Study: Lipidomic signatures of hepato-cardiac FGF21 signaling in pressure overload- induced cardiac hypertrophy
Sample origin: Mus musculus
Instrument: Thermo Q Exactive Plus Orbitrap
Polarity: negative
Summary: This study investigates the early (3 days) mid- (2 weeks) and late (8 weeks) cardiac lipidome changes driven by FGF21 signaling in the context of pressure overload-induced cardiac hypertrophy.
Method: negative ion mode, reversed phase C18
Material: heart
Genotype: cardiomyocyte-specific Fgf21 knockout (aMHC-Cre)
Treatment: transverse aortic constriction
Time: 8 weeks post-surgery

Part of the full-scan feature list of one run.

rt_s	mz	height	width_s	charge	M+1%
353	221.8780	2.8e5	10	-	-
353	746.6105	2.4e5	13	-	-
353	712.4930	2.4e5	7	-	-
353	243.0771	2.1e5	14	-	-
353	834.5665	2.0e5	10	-	-
353	255.2327	1.2e5	5	-	-
353	305.0229	1.1e5	14	-	-
353	403.0213	9.4e4	13	-	-
353	561.0369	8.9e4	32	-	-
353	187.0965	8.5e4	40	-	-
353	269.0022	8.1e4	16	-	-
353	258.0073	8.0e4	11	-	-
353	166.0496	7.2e4	9	-	-
353	381.0199	6.8e4	20	-	-
355	164.8878	3.1e5	9	-	-
355	798.5296	2.4e5	7	-	-
355	293.1794	1.9e5	7	-	-
355	174.8597	1.7e5	10	-	-
355	918.5480	1.6e5	16	-	-
355	193.8782	1.5e5	9	-	-
355	764.5559	1.5e5	9	-	-
355	174.0759	1.4e5	9	-	-
355	163.8882	1.4e5	11	-	-
355	172.8885	1.3e5	10	-	-
355	259.0009	1.3e5	16	-	-
355	174.8868	1.2e5	9	-	-
355	200.9971	1.2e5	23	-	-
355	333.0182	1.2e5	14	-	-
355	257.0049	1.1e5	9	-	-
355	351.0089	1.0e5	66	-	-
355	188.0916	9.3e4	8	-	-
355	321.0179	8.5e4	17	-	-
355	657.0560	8.2e4	16	-	-
356	944.3933	3.7e5	5	-	-
356	473.2826	3.4e5	14	1	29
356	762.6008	3.3e5	9	1	55
356	180.8583	2.8e5	9	-	-
356	161.8881	2.5e5	9	-	-
356	1000.4922	2.3e5	18	-	-
356	248.9730	2.0e5	26	-	-
356	162.8871	1.9e5	10	-	-
356	156.9797	1.8e5	8	-	-
356	178.8576	1.5e5	4	-	-
356	755.4871	1.4e5	8	-	-
356	387.0270	1.0e5	59	-	-
356	214.9930	9.8e4	50	-	-
356	201.0871	9.5e4	8	-	-
356	397.0307	8.2e4	23	-	-
356	427.0210	7.4e4	12	-	-
356	299.0140	7.2e4	18	-	-
356	176.9969	7.0e4	37	-	-
357	158.8918	3.9e5	17	-	-
357	918.4444	1.9e5	9	-	-
357	340.2035	1.8e5	7	-	-
357	233.9302	1.2e5	10	-	-
357	177.8588	1.2e5	7	-	-
357	291.0073	1.1e5	111	-	-
357	241.0100	1.0e5	21	-	-
357	180.9883	9.9e4	64	-	-
357	311.1640	9.8e4	8	-	-
358	998.4913	1.7e5	19	-	-
358	234.9290	1.4e5	26	-	-
358	196.8779	1.3e5	13	-	-
358	469.0299	9.1e4	19	-	-
358	861.5902	8.6e4	5	-	-
358	226.9941	7.8e4	23	-	-
358	509.0242	7.0e4	16	-	-
358	545.0427	6.8e4	11	-	-
358	202.9928	6.6e4	22	-	-
358	215.0127	6.5e4	5	-	-
358	679.0589	6.3e4	10	-	-
359	233.0038	1.2e5	8	-	-
359	405.0172	1.0e5	19	-	-
359	235.9304	9.5e4	22	-	-
359	175.8876	8.2e4	10	-	-
359	197.0022	6.7e4	21	-	-
360	283.0011	9.4e4	18	-	-
360	230.9311	8.7e4	9	-	-
360	235.1084	7.7e4	18	-	-
360	177.8878	7.4e4	14	-	-
360	449.0235	6.4e4	8	-	-
360	251.1400	6.2e4	18	-	-
360	399.0099	6.1e4	7	-	-
360	356.9993	5.9e4	18	-	-
360	991.5567	6.9e4	10	-	-
360	231.0046	5.9e4	12	-	-
361	822.5669	1.4e5	8	-	-
361	778.5391	1.3e5	9	1	66
361	433.0118	8.5e4	21	-	-
361	800.5454	8.5e4	6	-	-
361	281.0054	7.6e4	4	-	-
361	601.0307	7.3e4	16	-	-
361	487.0205	6.4e4	18	-	-
361	653.0443	6.0e4	10	-	-
362	720.4981	1.1e5	10	-	-
362	515.0149	6.4e4	34	-	-
362	537.0175	6.2e4	13	-	-
362	429.0368	6.0e4	15	-	-
363	193.9257	1.0e5	18	-	-
363	1026.5071	8.8e4	7	-	-
